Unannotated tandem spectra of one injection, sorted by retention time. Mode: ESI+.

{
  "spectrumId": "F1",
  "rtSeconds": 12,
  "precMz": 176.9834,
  "data": [[68.982, 23], [69.984, 5], [84.960, 100], [86.993, 28], [88.951, 7], [88.990, 5], [102.968, 11], [105.004, 13], [114.988, 6], [116.932, 13], [131.001, 7], [140.918, 7], [158.927, 6], [170.965, 10]]
}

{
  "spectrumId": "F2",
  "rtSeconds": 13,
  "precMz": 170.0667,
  "data": [[68.983, 19], [69.983, 2], [70.980, 3], [82.014, 2], [84.960, 100], [85.965, 1], [86.994, 17], [87.995, 3], [88.953, 2], [88.993, 2], [96.988, 5], [99.028, 2], [100.027, 1], [101.027, 2], [102.969, 9], [105.003, 11], [106.999, 1], [109.073, 1], [110.009, 7], [111.011, 1], [117.040, 2], [120.982, 2], [123.014, 2], [125.984, 1], [128.018, 5], [130.016, 1], [135.052, 2], [146.028, 2]]
}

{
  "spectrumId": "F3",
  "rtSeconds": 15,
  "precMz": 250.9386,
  "data": [[84.081, 4], [84.960, 100], [93.044, 3], [98.976, 10], [102.971, 3], [103.008, 3], [110.068, 5], [130.003, 3], [130.088, 4], [130.933, 3], [132.102, 24], [134.029, 3], [140.917, 25], [143.017, 4], [145.018, 14], [148.895, 3], [154.095, 4], [158.928, 43], [163.028, 7], [168.106, 3], [170.926, 3], [176.937, 15], [186.922, 10], [194.950, 5], [214.105, 3], [214.917, 8], [232.116, 7], [250.938, 4]]
}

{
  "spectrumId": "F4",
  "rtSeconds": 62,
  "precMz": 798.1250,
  "data": [[160.075, 79], [161.079, 21], [177.102, 100], [178.106, 20], [622.044, 5]]
}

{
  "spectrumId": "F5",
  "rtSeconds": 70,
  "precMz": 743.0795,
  "data": [[122.057, 15], [211.051, 6], [622.029, 4], [643.961, 6], [644.012, 100], [645.014, 16]]
}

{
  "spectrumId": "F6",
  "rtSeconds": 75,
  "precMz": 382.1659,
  "data": [[84.960, 10], [138.025, 4], [156.035, 11], [174.044, 6], [184.028, 96], [185.030, 6], [188.017, 3], [192.053, 6], [202.039, 100], [203.044, 8], [220.048, 36], [255.100, 6], [283.097, 20], [301.106, 7]]
}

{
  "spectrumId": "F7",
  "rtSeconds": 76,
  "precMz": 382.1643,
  "data": [[84.962, 5], [138.022, 7], [156.035, 7], [174.046, 2], [184.028, 100], [185.035, 5], [192.056, 4], [202.039, 84], [203.041, 6], [220.050, 27], [221.052, 6], [283.096, 12], [284.100, 3], [301.104, 4]]
}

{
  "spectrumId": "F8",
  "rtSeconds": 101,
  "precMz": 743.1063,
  "data": [[105.070, 11], [106.074, 3], [122.095, 18], [123.100, 2], [477.984, 2], [540.011, 3], [558.015, 2], [622.030, 100], [623.030, 10], [644.011, 26], [645.005, 3]]
}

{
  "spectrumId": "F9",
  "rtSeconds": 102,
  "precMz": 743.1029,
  "data": [[105.069, 15], [122.097, 21], [540.011, 3], [622.028, 100], [623.034, 18], [624.036, 3], [644.007, 38], [645.005, 4]]
}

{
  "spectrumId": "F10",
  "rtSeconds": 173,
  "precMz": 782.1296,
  "data": [[143.077, 1], [144.081, 100], [145.084, 13], [161.107, 16], [162.113, 1], [622.029, 20], [623.034, 3]]
}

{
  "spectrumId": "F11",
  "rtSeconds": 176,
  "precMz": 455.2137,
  "data": [[70.064, 2], [86.059, 2], [116.071, 9], [120.081, 2], [122.061, 2], [129.104, 2], [132.065, 6], [136.073, 2], [149.070, 2], [156.069, 2], [161.070, 3], [166.051, 4], [167.083, 2], [173.089, 2], [179.084, 2], [185.092, 1], [195.076, 71], [196.078, 8], [209.131, 1], [213.085, 4], [223.071, 100], [224.075, 12], [232.143, 3], [237.120, 3], [266.151, 1], [276.135, 1], [294.144, 6], [322.140, 4]]
}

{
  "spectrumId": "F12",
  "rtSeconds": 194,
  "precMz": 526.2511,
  "data": [[86.096, 5], [116.071, 16], [120.044, 8], [129.102, 7], [147.077, 4], [155.079, 4], [157.098, 4], [169.095, 4], [177.063, 6], [207.112, 4], [215.138, 5], [217.116, 8], [228.131, 4], [232.141, 5], [237.086, 16], [248.101, 4], [266.113, 42], [267.122, 5], [276.097, 4], [284.125, 6], [294.109, 100], [295.112, 11], [314.172, 6], [347.172, 8], [365.181, 37], [366.182, 7], [393.176, 11], [394.177, 4]]
}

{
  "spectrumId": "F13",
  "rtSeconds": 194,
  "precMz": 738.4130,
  "data": [[70.067, 4], [127.085, 3], [129.065, 5], [129.102, 4], [143.082, 4], [155.082, 4], [169.094, 6], [172.106, 5], [173.091, 8], [187.108, 4], [212.099, 7], [226.118, 10], [230.112, 4], [283.140, 5], [287.136, 3], [315.165, 10], [352.203, 7], [372.183, 10], [373.195, 5], [380.188, 9], [415.194, 5], [437.219, 12], [508.254, 4], [521.292, 3], [526.261, 100], [527.264, 35], [614.201, 3], [738.413, 14]]
}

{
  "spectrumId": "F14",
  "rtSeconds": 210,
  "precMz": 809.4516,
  "data": [[70.066, 3], [155.081, 3], [157.136, 2], [169.095, 3], [173.091, 4], [185.128, 4], [189.087, 3], [212.103, 8], [226.120, 3], [283.143, 5], [283.176, 3], [311.170, 4], [315.165, 17], [316.168, 3], [329.182, 10], [340.166, 3], [352.196, 3], [372.187, 9], [380.192, 10], [429.217, 3], [437.213, 8], [495.288, 3], [526.262, 100], [527.265, 29], [528.263, 5], [625.331, 8], [639.346, 3], [809.449, 17]]
}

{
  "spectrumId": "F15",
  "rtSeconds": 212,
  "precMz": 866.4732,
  "data": [[129.103, 6], [143.080, 7], [147.076, 8], [173.090, 13], [231.112, 6], [242.150, 19], [315.166, 8], [341.222, 6], [352.196, 7], [372.186, 5], [380.194, 5], [419.196, 6], [437.211, 12], [508.257, 5], [526.260, 100], [527.270, 26], [650.286, 5], [866.472, 18]]
}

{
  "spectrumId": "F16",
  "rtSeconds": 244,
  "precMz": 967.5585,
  "data": [[143.077, 8], [155.079, 11], [157.098, 8], [173.092, 43], [187.107, 7], [189.089, 13], [228.131, 7], [230.115, 7], [279.138, 7], [283.178, 10], [368.190, 7], [386.206, 9], [481.280, 10], [538.296, 7], [570.325, 27], [571.327, 9], [627.348, 15], [628.343, 16], [651.378, 7], [680.393, 9], [690.392, 13], [708.405, 26], [709.403, 10], [797.454, 8], [821.486, 16], [822.475, 11], [878.502, 7], [967.558, 100]]
}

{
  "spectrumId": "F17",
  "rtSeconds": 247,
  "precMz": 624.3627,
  "data": [[331.954, 1], [393.969, 2], [413.981, 2], [415.972, 2], [455.988, 2], [475.995, 2], [477.990, 5], [540.006, 12], [541.008, 2], [558.016, 4], [622.029, 100]]
}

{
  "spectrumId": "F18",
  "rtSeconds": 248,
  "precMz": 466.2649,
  "data": [[86.095, 13], [129.102, 5], [143.118, 6], [157.135, 4], [170.094, 8], [197.140, 5], [217.124, 8], [221.054, 5], [225.138, 6], [241.125, 5], [242.135, 6], [251.127, 4], [285.163, 29], [286.164, 7], [343.168, 17], [344.174, 100], [345.176, 26]]
}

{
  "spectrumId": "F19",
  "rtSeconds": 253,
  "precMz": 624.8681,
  "data": [[331.952, 1], [393.969, 3], [413.976, 1], [415.974, 2], [455.988, 2], [475.994, 3], [477.990, 5], [540.006, 11], [541.011, 1], [558.015, 4], [622.029, 100], [623.032, 16]]
}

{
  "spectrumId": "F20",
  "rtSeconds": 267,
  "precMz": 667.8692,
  "data": [[70.066, 7], [169.133, 7], [172.071, 3], [183.150, 11], [186.124, 5], [197.128, 4], [211.142, 7], [214.117, 4], [217.082, 3], [224.069, 2], [229.155, 100], [230.157, 15], [241.095, 4], [259.105, 4], [308.197, 3], [370.134, 4], [371.124, 2], [388.145, 3], [407.265, 6], [408.269, 3], [425.277, 4], [442.195, 4], [470.187, 2], [487.219, 7], [566.215, 2], [584.228, 4], [585.233, 3], [655.307, 3]]
}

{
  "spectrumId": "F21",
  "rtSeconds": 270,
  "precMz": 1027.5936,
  "data": [[155.082, 18], [173.088, 4], [175.106, 6], [226.155, 12], [232.128, 4], [254.150, 21], [311.174, 13], [329.183, 100], [330.184, 11], [382.240, 3], [410.238, 14], [411.241, 3], [428.252, 6], [429.252, 4], [481.282, 8], [509.307, 15], [510.314, 6], [608.370, 3], [619.354, 3], [637.365, 4], [680.420, 3], [708.407, 12], [813.978, 5], [837.484, 11], [838.459, 3], [863.009, 3], [989.582, 4], [1017.600, 3]]
}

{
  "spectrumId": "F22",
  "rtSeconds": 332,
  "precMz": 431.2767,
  "data": [[429.253, 5], [431.277, 100]]
}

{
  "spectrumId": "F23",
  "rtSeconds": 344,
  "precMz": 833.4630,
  "data": [[429.243, 3], [833.465, 100]]
}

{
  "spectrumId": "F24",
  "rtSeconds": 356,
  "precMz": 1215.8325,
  "data": [[391.291, 1], [413.264, 4], [429.239, 2], [435.249, 54], [436.253, 15], [437.254, 3], [438.259, 1], [447.247, 2], [465.261, 2], [805.521, 2], [806.517, 1], [807.528, 1], [819.509, 72], [820.511, 77], [821.344, 1], [821.523, 100], [822.526, 50], [823.523, 17], [824.536, 9], [825.526, 57], [826.529, 31], [827.534, 10], [828.535, 2], [837.523, 4], [838.520, 4], [839.532, 3], [1212.811, 2], [1213.803, 1]]
}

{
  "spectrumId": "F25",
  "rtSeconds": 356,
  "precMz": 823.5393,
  "data": [[355.260, 19], [373.274, 17], [374.278, 13], [391.283, 9], [413.270, 26], [414.274, 15], [417.239, 7], [429.243, 92], [430.245, 75], [431.191, 7], [431.239, 39], [435.247, 100], [436.249, 36], [447.244, 11], [465.258, 14], [624.370, 22], [624.871, 31], [625.369, 21], [625.877, 7], [632.352, 10], [632.863, 15], [787.506, 18], [788.519, 8], [805.521, 49], [806.527, 30], [819.511, 33], [820.511, 42], [821.521, 84]]
}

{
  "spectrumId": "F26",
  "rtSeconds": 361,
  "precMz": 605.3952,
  "data": [[147.117, 3], [325.254, 22], [326.258, 5], [353.247, 9], [371.259, 20], [372.258, 7], [400.245, 10], [400.750, 6], [408.243, 66], [408.744, 42], [409.246, 31], [409.753, 11], [410.246, 5], [411.251, 6], [412.244, 4], [417.248, 32], [417.748, 17], [418.255, 10], [418.756, 5], [426.252, 100], [426.754, 49], [427.216, 26], [427.254, 21], [427.751, 4], [428.225, 7], [445.226, 49], [446.229, 12], [463.239, 8]]
}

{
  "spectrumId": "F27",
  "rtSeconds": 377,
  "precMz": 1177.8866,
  "data": [[339.269, 7], [340.272, 2], [357.279, 100], [358.283, 29], [359.286, 4], [375.290, 19], [376.293, 5], [393.300, 2], [767.582, 3], [768.586, 2], [785.593, 14], [786.596, 8], [787.599, 2]]
}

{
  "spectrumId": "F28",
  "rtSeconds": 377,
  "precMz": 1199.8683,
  "data": [[357.279, 2], [413.267, 19], [414.270, 5], [415.282, 100], [416.286, 26], [417.289, 4], [433.293, 13], [434.297, 4], [608.419, 1], [608.921, 1], [807.575, 17], [808.578, 9], [809.581, 3]]
}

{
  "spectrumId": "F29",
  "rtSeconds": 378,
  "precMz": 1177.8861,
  "data": [[339.269, 6], [340.272, 2], [355.264, 2], [357.279, 100], [358.283, 27], [359.286, 3], [373.274, 4], [374.277, 1], [375.290, 16], [376.293, 4], [393.301, 2], [767.582, 2], [768.585, 1], [783.578, 2], [784.581, 1], [785.593, 10], [786.596, 6], [787.599, 1]]
}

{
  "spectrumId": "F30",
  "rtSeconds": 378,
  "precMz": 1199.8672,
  "data": [[357.281, 1], [413.267, 80], [414.270, 23], [415.282, 100], [416.286, 25], [417.289, 4], [433.293, 13], [434.296, 3], [805.555, 2], [806.561, 1], [807.574, 15], [808.577, 8], [809.579, 2]]
}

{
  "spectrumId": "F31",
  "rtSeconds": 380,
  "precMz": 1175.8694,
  "data": [[243.210, 1], [337.255, 2], [339.270, 6], [340.270, 1], [355.263, 10], [356.265, 6], [357.279, 100], [358.284, 22], [359.285, 3], [373.272, 15], [374.278, 5], [375.289, 11], [376.295, 3], [393.303, 1], [413.270, 1], [471.225, 1], [765.566, 1], [767.583, 1], [768.580, 1], [783.574, 6], [784.586, 2], [785.589, 6], [786.592, 2]]
}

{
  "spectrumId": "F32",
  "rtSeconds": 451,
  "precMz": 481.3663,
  "data": [[109.100, 13], [119.087, 8], [121.102, 15], [123.118, 11], [133.103, 14], [135.115, 15], [147.116, 6], [159.118, 16], [161.134, 16], [163.148, 42], [165.092, 6], [175.149, 17], [177.163, 10], [187.149, 7], [188.147, 9], [189.161, 10], [201.161, 15], [203.178, 21], [215.182, 14], [217.195, 6], [219.173, 7], [221.195, 8], [229.197, 11], [247.205, 13], [257.225, 7], [423.361, 18], [441.371, 20], [481.364, 100]]
}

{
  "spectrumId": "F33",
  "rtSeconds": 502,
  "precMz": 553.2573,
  "data": [[419.189, 7], [550.630, 71], [551.628, 44], [553.253, 100]]
}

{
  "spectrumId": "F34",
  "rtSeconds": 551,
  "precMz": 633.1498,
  "data": [[123.040, 2], [137.059, 3], [184.888, 4], [223.064, 2], [224.062, 3], [225.042, 3], [281.050, 3], [283.048, 3], [285.019, 3], [287.007, 5], [295.158, 2], [299.059, 5], [301.064, 5], [302.056, 2], [345.157, 3], [355.071, 6], [356.069, 4], [357.071, 9], [358.070, 2], [360.029, 2], [361.025, 2], [573.444, 2], [631.415, 3], [633.149, 100]]
}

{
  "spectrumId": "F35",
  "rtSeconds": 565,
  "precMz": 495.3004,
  "data": [[95.084, 6], [158.962, 6], [184.889, 13], [209.078, 8], [242.851, 5], [323.153, 5], [493.228, 11], [493.317, 35], [495.296, 100]]
}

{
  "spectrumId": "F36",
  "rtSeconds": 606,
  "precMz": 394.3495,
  "data": [[80.947, 6], [134.099, 9], [135.099, 6], [237.107, 6], [281.133, 6], [394.346, 100]]
}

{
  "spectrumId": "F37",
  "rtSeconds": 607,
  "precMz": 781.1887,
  "data": [[123.042, 3], [223.063, 6], [224.065, 2], [225.043, 3], [239.092, 2], [284.042, 2], [297.083, 2], [299.058, 3], [299.088, 2], [302.065, 2], [323.146, 2], [341.013, 2], [342.770, 2], [343.005, 2], [355.069, 8], [356.071, 7], [357.071, 6], [358.068, 3], [359.031, 3], [360.030, 2], [361.027, 4], [371.097, 3], [373.102, 5], [429.083, 3], [431.086, 2], [447.118, 4], [553.262, 2], [781.186, 100]]
}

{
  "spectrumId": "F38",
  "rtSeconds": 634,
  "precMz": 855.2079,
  "data": [[167.057, 5], [197.080, 5], [223.061, 8], [281.052, 5], [285.009, 9], [286.013, 8], [299.062, 12], [301.058, 9], [341.023, 5], [342.018, 7], [355.071, 39], [356.071, 26], [357.070, 32], [358.071, 12], [359.025, 11], [359.070, 4], [360.027, 9], [361.024, 8], [371.102, 14], [372.103, 10], [373.099, 9], [429.091, 12], [430.094, 8], [431.084, 8], [445.118, 6], [447.120, 7], [852.449, 4], [855.207, 100]]
}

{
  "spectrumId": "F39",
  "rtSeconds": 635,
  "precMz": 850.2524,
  "data": [[73.048, 6], [149.044, 6], [223.062, 29], [225.053, 11], [266.997, 5], [281.048, 15], [282.049, 11], [285.009, 23], [297.079, 11], [299.062, 24], [300.058, 5], [341.020, 15], [342.021, 6], [355.071, 100], [356.070, 37], [357.064, 9], [359.030, 35], [360.033, 8], [361.030, 9], [371.102, 48], [372.102, 11], [373.093, 6], [415.034, 7], [429.084, 29], [430.094, 13], [431.089, 8], [445.115, 12], [446.119, 8]]
}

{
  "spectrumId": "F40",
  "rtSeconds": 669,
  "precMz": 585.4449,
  "data": [[123.042, 13], [132.986, 5], [158.958, 6], [175.033, 5], [181.082, 8], [197.079, 7], [209.074, 6], [223.094, 5], [226.954, 6], [267.119, 5], [295.155, 6], [529.378, 6], [582.356, 14], [583.305, 6], [583.348, 7], [585.446, 100]]
}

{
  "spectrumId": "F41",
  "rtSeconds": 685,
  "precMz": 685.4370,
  "data": [[685.436, 100]]
}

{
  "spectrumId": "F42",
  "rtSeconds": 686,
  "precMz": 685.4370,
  "data": [[685.437, 100]]
}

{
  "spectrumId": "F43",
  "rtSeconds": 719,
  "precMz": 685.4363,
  "data": [[90.976, 6], [123.042, 14], [137.057, 5], [158.962, 27], [175.033, 5], [181.086, 6], [193.084, 5], [216.925, 19], [226.952, 24], [294.941, 5], [295.150, 5], [300.988, 5], [683.355, 6], [683.431, 17], [683.636, 8], [685.433, 100]]
}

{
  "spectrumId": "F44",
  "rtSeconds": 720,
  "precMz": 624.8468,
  "data": [[90.976, 3], [107.965, 2], [123.041, 4], [158.964, 10], [162.997, 3], [192.071, 2], [216.925, 7], [218.923, 4], [226.953, 8], [249.109, 3], [329.952, 2], [393.974, 4], [414.949, 2], [475.999, 3], [477.991, 5], [540.004, 13], [541.009, 3], [558.013, 4], [621.427, 3], [621.935, 2], [622.030, 100], [623.033, 17]]
}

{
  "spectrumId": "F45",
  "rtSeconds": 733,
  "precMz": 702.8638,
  "data": [[90.977, 12], [158.964, 31], [226.951, 100], [227.954, 6], [294.938, 3], [362.926, 12], [430.913, 6]]
}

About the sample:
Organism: Acinonyx jubatus
Acquired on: maXis
Time: Day 9
Health: healthy
Treatment: diet change to new meat diet
Material: feces
Method: C18 positive ESI maXis
Data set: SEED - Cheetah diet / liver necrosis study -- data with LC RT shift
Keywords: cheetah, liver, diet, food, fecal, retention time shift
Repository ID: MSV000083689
